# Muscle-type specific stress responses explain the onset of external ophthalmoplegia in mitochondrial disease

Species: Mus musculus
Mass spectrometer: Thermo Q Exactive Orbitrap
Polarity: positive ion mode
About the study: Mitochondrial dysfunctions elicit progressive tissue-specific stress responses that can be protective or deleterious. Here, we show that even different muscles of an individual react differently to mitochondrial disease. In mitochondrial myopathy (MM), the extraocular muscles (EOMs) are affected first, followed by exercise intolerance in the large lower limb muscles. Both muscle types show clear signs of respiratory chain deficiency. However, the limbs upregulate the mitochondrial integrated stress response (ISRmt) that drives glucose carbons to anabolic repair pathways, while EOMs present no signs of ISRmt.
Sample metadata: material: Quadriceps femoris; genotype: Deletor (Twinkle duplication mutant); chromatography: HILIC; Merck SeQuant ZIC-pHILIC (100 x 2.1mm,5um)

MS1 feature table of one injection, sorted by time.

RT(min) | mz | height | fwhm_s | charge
21.49 | 82.053 | 1.2e6 | 20 | -
21.51 | 193.002 | 1.7e5 | 74 | -
21.57 | 114.066 | 2.1e6 | 5 | -
21.57 | 82.053 | 1.5e6 | 7 | -
21.57 | 61.040 | 1.2e6 | 48 | 1
21.65 | 74.097 | 2.8e6 | 7 | -
21.67 | 114.066 | 2.4e6 | 6 | -
21.67 | 82.053 | 1.5e6 | 7 | -
21.67 | 104.071 | 1.0e6 | 57 | -
21.77 | 59.061 | 2.6e6 | 13 | -
21.87 | 114.066 | 2.1e6 | 16 | -
21.87 | 82.053 | 1.7e6 | 23 | -
21.87 | 128.954 | 1.2e6 | 83 | -
21.87 | 81.045 | 7.3e5 | 30 | -
21.93 | 59.061 | 2.1e6 | 8 | -
21.97 | 74.096 | 2.3e6 | 8 | -
22.06 | 81.045 | 6.0e5 | 10 | -
22.26 | 59.061 | 2.0e6 | 18 | -
22.26 | 82.053 | 1.6e6 | 8 | -
22.26 | 128.954 | 1.4e6 | 16 | -
22.26 | 81.045 | 6.8e5 | 15 | -
22.40 | 114.066 | 2.4e6 | 28 | -
22.40 | 82.053 | 1.9e6 | 8 | -
22.40 | 128.954 | 1.8e6 | 8 | -
22.46 | 61.040 | 1.2e6 | 93 | -
22.48 | 114.066 | 2.2e6 | 7 | -
22.48 | 128.954 | 1.8e6 | 7 | -
22.48 | 82.053 | 1.8e6 | 14 | -
22.48 | 64.016 | 1.2e6 | 75 | -
22.48 | 123.055 | 1.1e6 | 23 | -
22.48 | 104.071 | 9.5e5 | 67 | -
22.48 | 81.045 | 7.4e5 | 8 | -
22.48 | 100.076 | 6.5e5 | 76 | -
22.60 | 59.061 | 1.6e6 | 36 | -
22.64 | 128.954 | 2.0e6 | 7 | -
22.70 | 74.096 | 2.5e6 | 7 | -
22.94 | 128.954 | 2.5e6 | 19 | -
22.94 | 74.096 | 2.5e6 | 10 | -
22.94 | 114.066 | 2.1e6 | 27 | -
22.94 | 82.053 | 1.7e6 | 24 | -
22.94 | 90.055 | 5.2e5 | 64 | -
22.96 | 64.016 | 1.4e6 | 28 | -
23.04 | 62.982 | 1.4e6 | 56 | -
23.08 | 128.954 | 2.8e6 | 7 | -
23.08 | 114.066 | 2.1e6 | 10 | -
23.16 | 82.053 | 1.4e6 | 5 | -
23.18 | 59.061 | 1.3e6 | 10 | -
23.26 | 62.982 | 1.5e6 | 6 | -
23.32 | 62.982 | 1.7e6 | 6 | -
23.32 | 64.016 | 1.6e6 | 13 | -
23.38 | 114.066 | 1.9e6 | 18 | -
23.38 | 61.040 | 1.2e6 | 13 | -
23.48 | 114.066 | 2.1e6 | 17 | -
23.48 | 64.016 | 2.1e6 | 11 | -
23.48 | 82.053 | 2.0e6 | 19 | -
23.48 | 61.040 | 1.2e6 | 35 | -
23.48 | 100.076 | 7.0e5 | 51 | -
23.60 | 62.982 | 2.0e6 | 6 | -
23.60 | 100.076 | 5.3e5 | 12 | -
23.64 | 74.097 | 1.7e6 | 8 | -
23.76 | 64.016 | 1.9e6 | 6 | -
23.90 | 168.946 | 1.2e6 | 32 | -
23.92 | 114.066 | 2.0e6 | 14 | -
23.92 | 82.053 | 1.8e6 | 16 | -
23.96 | 62.982 | 2.5e6 | 11 | -
